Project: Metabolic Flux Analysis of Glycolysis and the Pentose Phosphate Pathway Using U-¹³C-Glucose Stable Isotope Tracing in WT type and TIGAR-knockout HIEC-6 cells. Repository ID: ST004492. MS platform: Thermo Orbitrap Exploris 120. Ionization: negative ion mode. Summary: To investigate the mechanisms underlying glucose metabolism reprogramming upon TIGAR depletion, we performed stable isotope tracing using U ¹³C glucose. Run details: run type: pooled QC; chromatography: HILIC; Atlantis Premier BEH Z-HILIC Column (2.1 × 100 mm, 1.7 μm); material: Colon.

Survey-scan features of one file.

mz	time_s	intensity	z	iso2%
533.9240	243	2.8e4	-	-
146.9660	243	3.1e5	-	-
240.0592	243	3.6e4	-	-
218.8521	243	3.4e4	-	-
134.0472	244	1.6e5	-	-
132.9002	244	1.5e5	-	-
214.9037	244	3.3e4	-	-
114.9341	244	2.9e5	-	-
88.0404	244	8.8e4	-	-
121.0156	244	2.9e4	-	-
194.9127	244	2.8e4	-	-
192.9586	244	5.5e4	-	-
634.8871	244	3.2e4	-	-
134.8972	245	5.3e4	-	-
236.9799	245	5.1e4	-	-
569.8652	245	5.1e4	-	-
376.9874	245	3.8e4	-	-
370.9228	245	1.5e5	-	-
180.8421	246	6.7e4	-	-
392.9767	246	3.0e4	-	-
190.9860	246	2.4e5	-	-
214.8593	246	6.9e4	-	-
494.9363	246	4.8e4	-	-
194.9129	246	3.0e4	-	-
295.8312	246	3.0e4	-	-
368.9271	246	2.7e4	-	-
114.9341	247	3.3e5	-	-
235.9656	247	4.0e4	-	-
194.9000	247	3.3e4	-	-
234.9680	247	2.8e4	-	-
232.8693	247	4.9e4	-	-
394.9601	247	3.1e4	-	-
168.9894	247	4.3e5	-	-
119.9470	247	1.6e5	-	-
551.8865	247	4.8e4	-	-
639.9720	247	3.0e4	-	-
114.9341	248	3.0e5	-	-
112.9856	248	1.7e5	-	-
369.9250	248	1.1e5	-	-
294.8311	248	1.1e5	-	-
673.9188	248	3.5e4	-	-
134.0472	248	1.5e5	-	-
492.9407	248	4.3e4	-	-
397.8734	248	3.3e4	-	-
348.8753	248	3.0e4	-	-
235.9805	248	1.1e5	-	-
146.9660	249	2.8e5	-	-
192.9114	249	2.4e5	-	-
316.8901	249	5.8e4	-	-
188.8839	249	2.8e4	-	-
288.8988	249	1.2e5	-	-
545.8205	249	3.3e4	-	-
212.9284	250	4.6e4	-	-
498.9548	250	2.8e4	-	-
176.9603	250	7.8e4	-	-
197.9029	250	2.8e4	-	-
143.9914	250	2.8e5	-	-
114.9341	250	2.6e5	-	-
533.9242	251	3.0e4	-	-
376.9332	251	3.2e4	-	-
484.9573	251	4.1e4	-	-
235.9657	251	3.9e4	-	-
658.8594	251	3.0e4	-	-
683.9031	251	3.0e4	-	-
550.8891	251	2.8e4	-	-
659.9421	251	2.8e4	-	-
381.0092	251	8.5e4	-	-
456.9405	251	8.4e4	-	-
552.8845	251	6.3e4	-	-
633.8899	251	3.9e4	-	-
478.9746	251	2.9e4	-	-
143.9914	252	3.6e5	-	-
142.0202	252	2.8e5	-	-
320.8388	252	8.9e4	-	-
198.9755	252	7.5e4	-	-
716.8914	252	5.7e4	-	-
539.9424	252	4.6e4	-	-
685.9245	252	4.4e4	-	-
168.9893	252	4.4e5	-	-
316.9789	252	2.3e5	-	-
112.9856	252	1.7e5	-	-
246.9811	252	9.1e4	-	-
684.9260	252	4.7e4	-	-
225.9945	252	3.4e4	-	-
661.9631	252	3.4e4	-	-
296.9779	252	2.9e4	-	-
176.8953	252	2.9e5	-	-
196.9943	252	7.9e4	-	-
298.1296	252	7.6e4	-	-
156.9446	252	6.9e4	-	-
224.0234	252	5.8e4	-	-
715.8938	252	4.9e4	-	-
727.9090	252	4.5e4	-	-
586.9491	252	4.2e4	-	-
194.9000	252	4.1e4	-	-
282.9757	252	4.1e4	-	-
320.9715	252	4.0e4	-	-
194.9126	252	3.7e4	-	-
810.9124	252	3.3e4	-	-
270.8887	252	3.0e4	-	-
344.9581	252	2.8e4	-	-
390.0007	252	2.8e4	-	-
645.9889	252	1.8e5	-	-
509.0218	252	1.6e5	-	-
669.9505	252	1.4e5	1	-
750.9556	252	1.3e5	-	-
263.0125	252	1.3e5	-	-
280.9786	252	1.2e5	-	-
672.9706	252	7.6e4	-	-
99.0063	252	6.5e4	-	-
763.9092	252	6.2e4	-	-
766.9294	252	6.0e4	-	-
764.9072	252	5.1e4	-	-
715.0385	252	5.0e4	-	-
650.9796	252	5.0e4	-	-
365.0316	252	4.7e4	-	-
508.9644	252	3.8e4	-	-
485.0031	252	3.8e4	-	-
598.9550	252	3.8e4	-	-
566.9811	252	3.5e4	-	-
393.9360	252	3.5e4	-	-
568.9767	252	3.4e4	-	-
219.9422	252	3.2e4	-	-
303.2330	252	3.2e4	-	-
457.9285	252	3.1e4	-	-
927.9150	252	2.8e4	-	-
146.9660	253	3.5e5	-	-
574.9936	253	3.1e5	1	-
154.9474	253	2.8e5	-	-
563.9857	253	2.6e5	1	-
656.9966	253	2.6e5	1	-
562.9881	253	2.5e5	-	-
492.9905	253	2.2e5	1	-
345.0155	253	2.0e5	1	-
118.9695	253	2.0e5	-	-
751.9535	253	1.7e5	-	-
328.9843	253	1.7e5	-	-
738.9997	253	1.6e5	1	-
237.9529	253	1.4e5	1	-
832.9588	253	1.1e5	-	-
435.9465	253	9.4e4	-	-
532.9830	253	8.3e4	-	-
821.0026	253	8.0e4	-	-
450.9799	253	7.7e4	-	-
375.9257	253	7.6e4	-	-
447.0347	253	7.3e4	-	-
550.9490	253	6.6e4	-	-
545.0152	253	6.5e4	-	-
632.9520	253	6.4e4	-	-
232.9247	253	6.2e4	-	-
914.9614	253	5.8e4	-	-
526.9879	253	5.7e4	-	-
767.9275	253	5.6e4	-	-
845.9129	253	4.9e4	-	-
402.9745	253	4.8e4	-	-
849.9308	253	4.5e4	1	-
732.9820	253	4.3e4	-	-
608.9909	253	4.3e4	-	-
194.9119	253	3.8e4	-	-
627.0183	253	3.6e4	-	-
426.9613	253	3.5e4	-	-
647.9915	253	2.9e4	-	-
726.9938	253	2.8e4	-	-
192.9114	253	3.6e5	-	-
551.0324	253	3.3e5	1	-
633.0355	253	2.5e5	1	-
160.9355	253	2.3e5	-	-
833.9570	253	1.2e5	1	-
80.9168	253	9.3e4	-	-
696.9888	253	8.5e4	-	-
78.9189	253	8.3e4	-	-
727.9921	253	7.7e4	1	-
590.9676	253	7.2e4	-	-
591.0250	253	7.0e4	-	-
567.0063	253	6.8e4	-	-
680.9577	253	5.4e4	-	-
649.0093	253	4.7e4	-	-
903.0057	253	4.6e4	-	-
714.9552	253	4.2e4	-	-
778.9920	253	4.2e4	-	-
754.9734	253	4.2e4	-	-
400.9838	253	4.2e4	-	-
234.9585	253	4.1e4	-	-
797.8971	253	3.7e4	-	-
639.8900	253	3.7e4	-	-
703.9368	253	3.7e4	-	-
836.9769	253	3.5e4	-	-
403.0001	253	3.5e4	-	-
762.9616	253	3.3e4	-	-
297.2436	253	3.3e4	-	-
249.1496	253	3.2e4	-	-
317.9768	253	4.3e5	1	-
114.9341	253	4.1e5	-	-
410.9873	253	3.6e5	1	-
118.9269	253	2.3e5	-	-
668.9524	253	1.7e5	-	-
427.0186	253	1.6e5	-	-
614.9859	253	1.3e5	-	-
273.8831	253	1.2e5	-	-
318.9743	253	1.1e5	-	-
621.9332	253	8.3e4	-	-
915.9599	253	8.0e4	1	-
539.9313	253	7.8e4	-	-
444.9847	253	5.0e4	-	-
194.9000	253	4.7e4	-	-
142.9250	253	4.4e4	-	-
178.9837	253	4.0e4	-	-
524.9957	253	3.9e4	-	-
587.9472	253	3.6e4	-	-
630.9595	253	3.5e4	-	-
847.9092	253	3.4e4	-	-
599.9531	253	3.4e4	-	-
726.9108	253	3.4e4	-	-
274.8803	253	3.3e4	-	-
931.9343	253	3.1e4	-	-
996.9642	253	3.0e4	1	-
286.9737	253	2.8e4	-	-
644.9912	253	1.7e5	-	-
314.9302	253	1.3e5	-	-
362.9816	253	8.6e4	-	-
752.9522	253	6.9e4	-	-
127.0013	253	5.6e4	-	-
126.9050	253	5.6e4	-	-
368.9767	253	4.9e4	-	-
644.9079	253	4.3e4	-	-
809.9125	253	3.7e4	-	-
798.8950	253	3.7e4	-	-
646.9044	253	3.3e4	-	-
516.9516	253	3.1e4	-	-
399.9796	254	4.0e5	-	-
398.9819	254	3.0e5	-	-
646.9869	254	7.3e4	-	-
517.9494	254	7.0e4	-	-
484.9776	254	5.0e4	-	-
302.9167	254	4.9e4	-	-
482.9880	254	4.9e4	-	-
645.9058	254	4.0e4	-	-
384.9197	254	3.9e4	-	-
364.9787	254	3.6e4	-	-
282.9578	254	2.9e4	-	-
143.9914	254	4.3e5	-	-
400.9767	254	1.1e5	-	-
235.9804	254	1.0e5	-	-
463.0124	254	9.0e4	-	-
682.9039	254	6.7e4	1	-
728.9083	254	3.9e4	-	-
846.9108	254	3.9e4	-	-
579.9599	254	3.7e4	-	-
235.9672	254	3.4e4	-	-
633.8895	254	3.3e4	-	-
538.9438	254	3.2e4	-	-
717.8904	254	3.2e4	-	-
146.9660	254	3.7e5	-	-
209.1547	254	1.8e5	-	-
681.9060	254	6.5e4	-	-
634.8875	254	4.7e4	-	-
124.0016	254	3.8e4	-	-
686.9218	254	3.5e4	-	-
483.9852	254	3.4e4	-	-
540.9402	254	3.3e4	-	-
127.0149	254	3.2e4	-	-
745.9353	254	3.1e4	-	-
238.0721	255	4.0e4	-	-
663.9329	255	3.4e4	-	-
457.9382	255	1.3e5	1	40
578.9618	255	3.7e4	-	-
780.8809	255	3.1e4	-	-
194.9129	255	3.0e4	-	-
114.0561	255	3.4e4	-	-
659.9414	255	2.9e4	-	-
74.0247	255	5.9e4	-	-
92.0254	255	2.7e4	-	-
114.9341	256	3.1e5	-	-
238.9752	256	3.5e4	-	-
658.8594	256	2.9e4	-	-
234.9824	256	2.8e4	-	-
498.9545	256	2.7e4	-	-
118.9183	256	2.9e5	-	-
375.9352	256	1.2e5	-	-
192.9586	256	4.4e4	-	-
269.1394	256	2.8e4	-	-
114.9341	256	3.0e5	-	-
657.9447	256	5.9e4	-	-
220.9136	256	3.9e4	-	-
656.9467	256	3.5e4	-	-
199.1704	256	3.2e4	-	-
473.9122	256	2.8e4	-	-
112.0153	257	2.8e4	-	-
161.0455	258	2.8e4	-	-
576.9393	258	1.3e5	-	-
189.8818	258	9.0e4	-	-
673.9186	258	4.7e4	-	-
135.8948	258	2.8e5	-	-
487.8948	258	3.6e4	-	-
235.9802	258	1.5e5	-	-
212.9284	258	5.1e4	-	-
211.9292	259	4.3e5	-	-
143.8949	259	4.6e4	-	-
556.9708	259	4.4e4	-	-
219.9775	259	3.1e4	-	-
471.8799	259	3.0e4	-	-
394.9602	259	2.8e4	-	-
146.9660	259	2.4e5	-	-
213.9262	259	1.5e5	-	-
478.9747	259	2.9e4	-	-
235.9653	259	3.4e4	-	-
114.9203	259	2.8e4	-	-
552.8959	259	4.8e4	-	-
382.0132	259	2.9e4	-	-
169.9927	260	2.7e4	-	-
160.9375	260	4.3e4	-	-
134.8973	260	5.1e4	-	-
210.9313	261	1.8e5	-	-
186.8869	261	3.7e4	-	-
674.9166	261	3.5e4	1	-
141.0153	261	3.3e4	-	-
235.9653	261	3.3e4	-	-
341.1089	261	6.5e4	-	-
163.8403	262	5.6e4	-	-
469.8844	262	5.5e4	-	-
190.9860	262	2.2e5	-	-
146.9660	262	2.2e5	-	-
118.9183	262	1.9e5	-	-
210.9313	262	1.5e5	-	-
658.9425	262	7.6e4	-	-
135.8948	262	2.9e5	1	-
544.8226	263	3.5e4	-	-
187.8848	263	1.4e5	-	-
365.8329	263	2.7e4	-	-
192.9114	263	3.4e5	-	-
728.8472	263	2.9e4	-	-
114.9341	263	3.5e5	-	-
176.8953	263	2.6e5	-	-
190.9859	263	1.9e5	-	-
165.8373	263	6.3e4	-	-
348.8753	263	3.2e4	-	-
171.1027	263	3.0e4	-	-
482.9880	263	2.9e4	-	-
187.0976	264	2.9e4	-	-
118.9695	264	1.5e5	-	-
134.8973	264	5.0e4	-	-
192.9114	265	3.3e5	-	-
135.8948	265	2.8e5	-	-
190.9859	265	1.7e5	-	-
647.8418	265	2.8e4	-	-
167.9393	265	8.7e4	-	-
553.8940	266	2.9e4	-	-
238.9483	266	3.5e4	-	-
305.9788	266	3.5e4	-	-
732.8664	266	2.9e4	-	-
134.8969	266	4.2e4	-	-
234.9834	266	2.7e4	-	-
545.0151	267	2.8e4	-	-
190.9860	267	2.1e5	-	-
534.9289	267	4.5e4	-	-
194.8999	267	4.5e4	-	-
118.9183	267	2.0e5	-	-
575.9417	267	1.4e5	-	-
118.9695	268	1.5e5	-	-
112.0517	268	1.9e5	-	-
142.0510	268	2.7e4	-	-
529.9053	268	2.8e4	-	-
118.9269	269	2.0e5	-	-
353.9432	269	5.0e4	-	-
451.9204	269	3.9e4	-	-
127.0149	269	2.8e4	-	-
176.8953	269	2.8e5	-	-
118.9183	269	1.5e5	-	-
134.8971	269	5.5e4	-	-
192.9114	270	3.6e5	-	-
159.8938	270	2.9e4	-	-
475.9658	270	5.3e4	-	-
134.8972	271	6.0e4	-	-
118.9183	271	3.6e5	-	-
135.8948	271	2.9e5	-	-
176.8952	271	2.5e5	-	-
194.9127	271	5.1e4	-	-
414.9559	271	3.1e4	-	-
644.9908	271	2.8e4	-	-
574.9438	271	5.6e4	-	-
118.9269	271	2.3e5	-	-
194.8999	271	5.3e4	-	-
289.8968	271	5.2e4	-	-
134.8973	272	5.2e4	-	-
152.9159	272	3.6e4	-	-
192.9114	272	3.7e5	-	-
212.9268	272	6.8e4	-	-
135.8948	272	3.0e5	-	-
160.8927	272	3.2e4	-	-
651.8680	272	3.1e4	-	-
176.8953	272	2.9e5	-	-
213.9083	272	3.0e4	-	-
85.0043	273	2.7e5	-	-
190.9860	273	2.1e5	-	-
194.8999	273	5.8e4	-	-
249.1496	273	3.0e4	-	-
296.9779	273	2.9e4	-	-
145.0619	273	2.8e4	-	-
192.9114	273	4.3e5	-	-
212.9285	273	3.4e4	-	-
